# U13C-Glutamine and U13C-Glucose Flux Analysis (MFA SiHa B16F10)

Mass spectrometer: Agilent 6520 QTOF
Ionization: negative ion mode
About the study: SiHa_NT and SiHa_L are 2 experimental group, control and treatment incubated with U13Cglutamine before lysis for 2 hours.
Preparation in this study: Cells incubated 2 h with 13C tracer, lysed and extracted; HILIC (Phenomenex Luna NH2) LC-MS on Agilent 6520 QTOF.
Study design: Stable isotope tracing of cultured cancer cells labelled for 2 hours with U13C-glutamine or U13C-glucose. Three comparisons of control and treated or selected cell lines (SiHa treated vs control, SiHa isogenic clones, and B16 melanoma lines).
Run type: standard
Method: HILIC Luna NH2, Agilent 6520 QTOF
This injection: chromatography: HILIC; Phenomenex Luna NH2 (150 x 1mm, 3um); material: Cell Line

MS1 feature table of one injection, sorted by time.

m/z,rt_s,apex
345.085,2051,7.8e2
253.016,2052,1.3e3
250.075,2052,7.2e2
276.096,2052,7.2e2
209.067,2055,1.1e3
409.240,2056,1.2e3
199.170,2056,8.5e2
176.981,2056,8.5e2
176.929,2056,7.8e2
519.109,2056,7.2e2
234.922,2057,1.4e3
261.059,2057,8.2e2
267.146,2057,8.1e2
325.030,2058,1.2e3
274.880,2058,1.2e3
262.070,2059,7.8e2
395.869,2061,1.1e3
345.095,2061,7.8e2
209.933,2061,7.6e2
241.214,2062,9.2e2
209.066,2067,8.8e2
287.912,2067,7.5e2
293.889,2068,8.0e2
138.938,2068,7.5e2
286.102,2068,7.3e2
465.155,2070,1.6e3
177.041,2072,1.7e3
325.026,2073,1.4e3
356.993,2074,1.2e3
234.924,2074,1.2e3
312.904,2074,7.8e2
267.144,2074,7.3e2
261.056,2075,1.0e3
115.076,2075,7.7e2
334.140,2076,1.0e3
367.243,2077,1.2e3
233.926,2077,1.1e3
534.811,2077,8.5e2
234.921,2078,1.2e3
327.030,2079,1.0e3
276.100,2079,8.3e2
176.983,2080,1.0e3
418.079,2080,8.5e2
241.216,2082,7.4e2
326.031,2083,1.4e3
291.101,2085,8.8e2
274.051,2085,7.7e2
334.145,2087,9.1e2
294.890,2088,7.3e2
329.097,2089,7.3e2
